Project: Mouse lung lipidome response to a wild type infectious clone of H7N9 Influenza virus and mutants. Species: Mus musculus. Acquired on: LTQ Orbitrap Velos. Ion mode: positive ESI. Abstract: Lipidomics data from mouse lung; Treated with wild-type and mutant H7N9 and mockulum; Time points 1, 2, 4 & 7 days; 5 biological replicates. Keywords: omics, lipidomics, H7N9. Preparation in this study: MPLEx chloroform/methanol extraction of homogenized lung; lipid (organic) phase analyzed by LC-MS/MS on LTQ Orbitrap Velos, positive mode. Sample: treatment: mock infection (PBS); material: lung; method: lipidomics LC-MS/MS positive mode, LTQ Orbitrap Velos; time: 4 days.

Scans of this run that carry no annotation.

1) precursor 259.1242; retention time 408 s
dominant (>60%): 241.1827, 242.0911. major (25-60%): 105.1039, 203.0492, 223.1903, 227.1908. minor (5-25%): 101.1297, 104.0657, 123.1609, 177.0621, 185.1596, 198.1622, 198.9219, 228.9513.

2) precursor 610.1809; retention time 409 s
dominant (>60%): 355.0680. major (25-60%): 221.0830, 285.0082. minor (5-25%): 149.0441, 239.0937, 266.9973, 281.0497, 299.0600, 400.9829, 415.0346, 418.9942, 425.3241. trace (<5%): 167.0540, 344.9760.

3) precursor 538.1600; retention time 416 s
dominant (>60%): 149.0442, 281.0500, 283.0470, 299.0604, 301.0572, 417.0329. major (25-60%): 151.0408, 282.0502, 300.0610, 346.9731. minor (5-25%): 167.0542, 184.0721, 221.0828, 361.0253.

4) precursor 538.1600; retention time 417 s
dominant (>60%): 521.0307. major (25-60%): 505.1245. minor (5-25%): 281.0785, 283.0183, 465.2480. trace (<5%): 282.0374, 299.1528, 417.2946, 478.1327, 480.2271, 493.3442, 503.2508, 506.2323, 519.7100.

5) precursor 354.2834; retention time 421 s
dominant (>60%): 103.0576, 175.0497. major (25-60%): 337.2533. minor (5-25%): 336.4091. trace (<5%): 163.1483, 175.8702, 255.2123, 285.3389, 291.2464, 294.1240, 295.2314, 309.2067, 318.1986, 319.1650.

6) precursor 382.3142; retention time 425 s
dominant (>60%): 103.0643, 175.1177, 364.2202. major (25-60%): 337.2274, 365.2835. minor (5-25%): 279.1915, 282.1104, 309.1359, 319.2483, 322.2518, 340.7007, 346.3605, 347.2969, 350.3333.

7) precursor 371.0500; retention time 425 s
dominant (>60%): 195.0349. minor (5-25%): 116.9675, 268.9486, 310.9955, 329.0064, 371.0527. trace (<5%): 111.0436, 118.9828, 129.0541, 159.0141, 192.8962, 285.0057, 295.0002, 353.0415.

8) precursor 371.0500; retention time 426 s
dominant (>60%): 259.1544, 328.9628. major (25-60%): 128.9871, 147.0323, 241.2195, 353.2866, 355.0874. minor (5-25%): 194.9877, 268.2422, 271.2264, 311.1179, 326.2082, 339.1513, 354.3686.

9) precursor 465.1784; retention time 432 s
dominant (>60%): 433.1849. major (25-60%): 259.0011, 387.2174, 409.1426. minor (5-25%): 213.1446, 446.4770, 447.3354, 448.1973. trace (<5%): 255.2371, 331.2519, 377.3706, 410.0704, 420.3729, 434.1701.

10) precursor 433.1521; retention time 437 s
dominant (>60%): 377.0908. major (25-60%): 279.0903, 320.9937, 335.1607. minor (5-25%): 215.1033, 222.9886, 244.9707, 387.2141, 388.1920. trace (<5%): 159.0417, 271.2983, 322.9818, 378.0204, 415.3862.

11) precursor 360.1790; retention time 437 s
dominant (>60%): 149.0588. major (25-60%): 145.0500. minor (5-25%): 99.9212, 155.1516, 283.1846, 316.7378, 342.2397, 347.2011.

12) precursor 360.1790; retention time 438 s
dominant (>60%): 315.0658. minor (5-25%): 149.0266, 297.0732, 299.8496, 316.0628, 342.1043, 343.1409. trace (<5%): 219.2051, 283.2093, 286.0284, 314.1879, 317.3177, 325.2016, 328.2477.

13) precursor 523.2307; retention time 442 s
dominant (>60%): 465.1849. major (25-60%): 385.2801, 504.3349, 505.2859. minor (5-25%): 341.1884, 459.3822, 463.3409, 464.0882, 466.2147, 475.3343, 478.2454, 491.1613, 506.1215, 514.2385.

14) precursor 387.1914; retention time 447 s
dominant (>60%): 332.1327. major (25-60%): 331.1292. minor (5-25%): 175.0147, 176.0181, 276.0702. trace (<5%): 101.0592, 231.0767, 232.0806, 275.0670.

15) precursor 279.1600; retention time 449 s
dominant (>60%): 205.0285, 261.2387. major (25-60%): 243.2165. minor (5-25%): 95.1310, 123.0822, 137.1274, 149.0105, 151.1624, 165.1151, 177.1206, 181.1600, 195.1413, 209.1614, 223.2187.

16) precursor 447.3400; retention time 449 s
dominant (>60%): 391.1049. minor (5-25%): 259.0111, 335.0429. trace (<5%): 147.1162, 149.0226, 155.0092, 161.0356, 353.1843.

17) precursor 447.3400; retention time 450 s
dominant (>60%): 391.0639. minor (5-25%): 141.0829, 289.1182, 307.2365, 391.9691, 429.2800, 430.1447, 431.0563. trace (<5%): 99.1179, 311.2949, 384.2286, 402.1741, 411.3046.

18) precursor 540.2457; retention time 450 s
dominant (>60%): 439.1260, 495.1881. major (25-60%): 369.1811. minor (5-25%): 181.0251, 195.0407, 283.1079, 313.1186. trace (<5%): 127.0149, 179.0459, 209.0563, 227.0456, 339.1700, 383.0637.

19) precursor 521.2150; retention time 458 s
dominant (>60%): 503.0798. major (25-60%): 504.3473. minor (5-25%): 399.8557, 460.7522, 463.1522, 465.1680, 474.2252, 476.3798, 479.3040, 485.4154, 489.2061, 503.7227, 505.1323, 512.8839.

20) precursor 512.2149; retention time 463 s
dominant (>60%): 467.2429, 495.2814. minor (5-25%): 431.4220, 449.3459, 466.3069, 468.4507, 494.3372. trace (<5%): 413.3953, 424.2134, 435.4808, 437.2969, 452.1251, 453.3312, 496.1855.

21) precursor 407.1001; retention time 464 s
dominant (>60%): 351.0497. major (25-60%): 389.2197. minor (5-25%): 239.0758, 351.8497. trace (<5%): 253.2736, 257.1109, 289.1130, 301.2865, 305.2730, 327.1570, 362.1856, 372.3062, 375.2858, 390.2170.

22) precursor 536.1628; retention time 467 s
dominant (>60%): 149.0441, 281.0497, 299.0602. major (25-60%): 344.9745. minor (5-25%): 167.0545, 184.0723, 221.0833, 223.0622, 225.0416, 326.9641, 341.0164, 359.0267, 415.0346. trace (<5%): 147.0645.

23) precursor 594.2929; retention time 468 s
dominant (>60%): 100.1117, 495.1877. major (25-60%): 439.1258. minor (5-25%): 313.1180, 369.1803. trace (<5%): 97.0627, 164.0036, 169.9996, 184.0719, 238.0063, 401.0371, 493.1497, 549.1982, 577.1328.

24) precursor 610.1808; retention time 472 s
dominant (>60%): 355.0682. major (25-60%): 221.0832, 285.0082. minor (5-25%): 149.0441, 239.0937, 281.0500, 299.0603, 400.9833, 415.0344, 418.9926, 425.3238. trace (<5%): 167.0553, 266.9978, 344.9741.

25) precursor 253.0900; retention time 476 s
dominant (>60%): 235.1613. major (25-60%): 217.2320. minor (5-25%): 193.1097, 195.0669, 197.1234, 207.1997, 210.9935, 225.2194. trace (<5%): 123.1653, 137.0187, 165.1949, 209.0996, 221.2143, 236.0517.

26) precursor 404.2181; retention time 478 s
dominant (>60%): 341.1184, 359.2679, 386.2275. major (25-60%): 387.3073. minor (5-25%): 165.0847, 171.0595, 274.0744, 323.2376, 328.9663, 330.0946, 345.2466, 348.1014, 369.1264, 372.2789.

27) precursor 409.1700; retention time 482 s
dominant (>60%): 391.2602. major (25-60%): 364.2774. minor (5-25%): 311.2272, 330.1598, 348.6819, 349.3057, 351.2180, 353.1490, 363.3704, 366.1759, 367.2466, 373.3783, 377.2519, 392.4759.

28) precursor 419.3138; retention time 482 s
dominant (>60%): 245.0924. major (25-60%): 189.0302. minor (5-25%): 149.0224, 301.1550. trace (<5%): 183.0416, 383.4126, 407.2495.

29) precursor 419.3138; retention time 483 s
dominant (>60%): 301.0710. major (25-60%): 127.1186, 244.9996, 275.1783. minor (5-25%): 148.9941, 293.1715, 363.1105, 401.1454, 402.0070. trace (<5%): 85.0971, 183.0353, 265.3197, 302.0114, 359.0906.

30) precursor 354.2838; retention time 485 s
dominant (>60%): 103.0079, 175.0070. major (25-60%): 337.1926. minor (5-25%): 309.1521, 336.2968. trace (<5%): 267.0406, 291.1820, 296.1450, 318.3822, 319.2224.

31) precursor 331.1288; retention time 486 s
dominant (>60%): 275.0573. major (25-60%): 175.0170, 231.0540. minor (5-25%): 227.0224, 252.9570, 254.9717, 271.1838, 313.1685. trace (<5%): 101.1037, 177.0030, 181.0045, 276.0124, 301.1883, 314.1324.

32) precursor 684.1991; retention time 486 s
dominant (>60%): 341.0159, 355.0677, 359.0267. major (25-60%): 149.0440, 221.0829, 225.0418, 429.0864. minor (5-25%): 223.0624, 239.0940, 281.0493, 285.0085, 299.0605, 400.9823, 418.9933.

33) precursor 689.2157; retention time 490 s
dominant (>60%): 495.2064. major (25-60%): 194.9267. minor (5-25%): 671.4747. trace (<5%): 432.1924, 503.5517, 504.4333, 559.5673, 590.6270, 591.5934, 629.2649, 644.3909, 657.3799, 670.3832, 672.5253.

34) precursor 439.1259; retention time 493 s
dominant (>60%): 313.1202. major (25-60%): 383.1339. minor (5-25%): 195.0069, 283.1982, 314.1545, 379.3043, 393.2902, 395.3010, 420.4119, 421.3062. trace (<5%): 203.1999, 284.2230, 394.3566, 422.2950.

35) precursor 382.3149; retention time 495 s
dominant (>60%): 103.0308. major (25-60%): 175.0850, 337.2135, 364.3043, 365.2503. minor (5-25%): 257.1030, 270.2100, 319.2556, 321.1921, 338.1352, 339.0287, 347.4315. trace (<5%): 262.2071, 294.2414.

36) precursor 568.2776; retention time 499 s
dominant (>60%): 495.2305. major (25-60%): 523.3259, 550.3514. minor (5-25%): 341.0449, 463.2958, 481.2990, 487.4074, 505.4097, 508.2757, 510.4070, 551.3206. trace (<5%): 427.4195, 430.4889, 469.5321.

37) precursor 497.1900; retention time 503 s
dominant (>60%): 441.1511. major (25-60%): 440.2649, 451.4360, 452.4155, 479.2430. minor (5-25%): 283.1607, 312.3781, 343.2869, 344.2269, 371.2301, 438.1636, 439.2623, 465.4475, 480.0999.

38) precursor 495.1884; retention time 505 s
dominant (>60%): 369.1813, 439.1259, 495.1878. major (25-60%): 181.0251, 195.0405, 313.1184. minor (5-25%): 127.0149, 165.0300, 179.0458, 209.0558, 211.0717, 227.0457, 283.1079, 383.0645.

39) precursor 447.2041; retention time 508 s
dominant (>60%): 353.1787, 391.1128. minor (5-25%): 141.0624, 288.9970, 307.1477, 429.3377, 431.0169. trace (<5%): 99.1066, 273.1886, 297.1249, 311.2554, 335.1215, 354.1714, 392.1945.

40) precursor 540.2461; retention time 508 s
dominant (>60%): 495.1877. major (25-60%): 369.1808, 439.1256. minor (5-25%): 195.0406, 313.1177. trace (<5%): 100.1118, 149.0436, 151.0416, 179.0449, 181.0249, 283.0464, 283.1083, 301.0577, 383.0604.

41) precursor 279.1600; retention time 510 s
dominant (>60%): 205.0133. major (25-60%): 261.2404. minor (5-25%): 137.0514, 148.9992, 195.1828, 209.2285, 223.1946, 243.2703, 251.1061, 262.2987. trace (<5%): 151.0912, 167.2033, 177.1552, 181.1133.

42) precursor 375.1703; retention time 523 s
dominant (>60%): 319.1080. major (25-60%): 263.0455, 375.1705.

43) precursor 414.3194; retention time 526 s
dominant (>60%): 369.1782, 414.3185. major (25-60%): 211.1514, 355.2370. minor (5-25%): 123.0457, 145.0337, 193.1192, 217.2272, 235.1556, 337.2131, 351.2005, 396.2188, 397.2758. trace (<5%): 85.0772.

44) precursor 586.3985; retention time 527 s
dominant (>60%): 487.3188. major (25-60%): 541.3789, 568.1965, 569.4703. minor (5-25%): 431.2642, 465.1938, 466.9365, 469.2305, 486.3476, 505.4240, 523.5015, 526.3419, 542.3493, 545.2092.

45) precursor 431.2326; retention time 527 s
dominant (>60%): 98.9837, 319.1079, 375.1701. minor (5-25%): 208.9516, 210.9491, 263.0454. trace (<5%): 136.9984, 149.0434, 311.2906, 320.9162, 343.0130, 361.0264, 431.2280.

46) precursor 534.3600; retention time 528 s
dominant (>60%): 376.1734, 377.1763. major (25-60%): 433.2386. minor (5-25%): 288.9081, 300.9065, 375.1700, 432.2362, 474.8687, 489.3004, 492.8782. trace (<5%): 320.1131, 321.1151, 347.9176, 415.8542.

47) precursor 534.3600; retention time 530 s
dominant (>60%): 489.3041. major (25-60%): 488.3613. minor (5-25%): 432.2594, 433.2530, 489.9679. trace (<5%): 376.2857, 431.2838, 487.4426.

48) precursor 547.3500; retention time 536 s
dominant (>60%): 529.3096, 530.4506. major (25-60%): 362.2791, 487.3119, 502.3134. minor (5-25%): 361.3592, 442.3253, 447.2968, 448.3224, 449.3042, 488.4014, 515.3763, 531.1609. trace (<5%): 503.2718.

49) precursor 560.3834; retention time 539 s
dominant (>60%): 487.4245, 542.3959, 543.3755. minor (5-25%): 335.3139, 361.3734, 417.2657, 430.3827, 471.3593, 488.5098, 497.3382, 502.3380, 504.2849, 515.4067, 524.3294.

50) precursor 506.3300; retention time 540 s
dominant (>60%): 377.1759, 433.2383, 489.3010. major (25-60%): 376.1730, 432.2359. minor (5-25%): 431.2278, 461.2212. trace (<5%): 118.0868, 202.9965, 215.1159, 326.2385, 375.1775.

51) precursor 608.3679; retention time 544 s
dominant (>60%): 590.3377, 591.3950. major (25-60%): 510.4398, 563.3757. minor (5-25%): 422.5200, 423.3103, 489.4802, 507.3731, 527.4073, 545.4099, 548.4984, 549.3944, 572.4030, 589.4475.

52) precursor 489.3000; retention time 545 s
dominant (>60%): 376.1733, 377.1762. major (25-60%): 320.1108, 321.1137. minor (5-25%): 264.0507, 319.1080, 375.1688. trace (<5%): 174.9358, 263.0445, 265.0489, 276.3245, 400.9760, 433.2460, 454.2798.

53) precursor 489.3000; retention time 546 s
dominant (>60%): 433.2354. major (25-60%): 432.2965. minor (5-25%): 376.1779, 377.1670, 433.9029. trace (<5%): 375.1569, 431.4106.

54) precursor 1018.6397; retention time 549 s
dominant (>60%): 531.3134, 532.3373. major (25-60%): 1000.6931. minor (5-25%): 407.0657, 613.6195, 619.4230, 629.4594, 878.4730, 880.4900, 938.3416, 956.4629, 960.3939, 978.0789, 989.4789.

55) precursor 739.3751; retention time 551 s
dominant (>60%): 554.6133, 641.6265, 721.5087, 722.5873. major (25-60%): 253.0817, 531.2881, 651.8395, 652.7560, 653.8087, 664.8860, 679.3186, 695.5182. minor (5-25%): 522.5380, 677.4277.

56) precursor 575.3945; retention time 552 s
dominant (>60%): 488.3417. major (25-60%): 487.5523, 530.6234, 557.4005. minor (5-25%): 353.3133, 390.3533, 432.2952, 477.5457, 501.2177, 512.2219, 515.6000, 529.7238, 531.4556, 539.3469.

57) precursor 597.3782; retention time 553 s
dominant (>60%): 579.3221. major (25-60%): 541.2773, 552.3071, 580.3598. minor (5-25%): 308.7647, 454.3611, 467.3523, 498.2303, 505.3501, 521.6647, 534.5469, 537.1948, 539.4106, 588.8070.

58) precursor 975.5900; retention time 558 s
dominant (>60%): 488.4163. major (25-60%): 375.2368, 376.2201, 432.3667, 487.3462, 489.4018. minor (5-25%): 264.0368, 320.2017, 377.2343, 431.2568, 433.2977, 822.4506, 957.4542, 966.6475.

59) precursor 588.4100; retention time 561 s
dominant (>60%): 570.3345, 571.3024. major (25-60%): 487.3689, 489.2582, 525.3598, 543.2900. minor (5-25%): 432.4179, 488.5044, 507.4126, 528.1584, 531.4797, 542.0111, 544.3159, 552.4005.

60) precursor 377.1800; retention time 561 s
dominant (>60%): 321.1139, 377.1768. major (25-60%): 320.1114. minor (5-25%): 263.0457, 264.0488, 265.0510. trace (<5%): 119.0849, 319.1085.
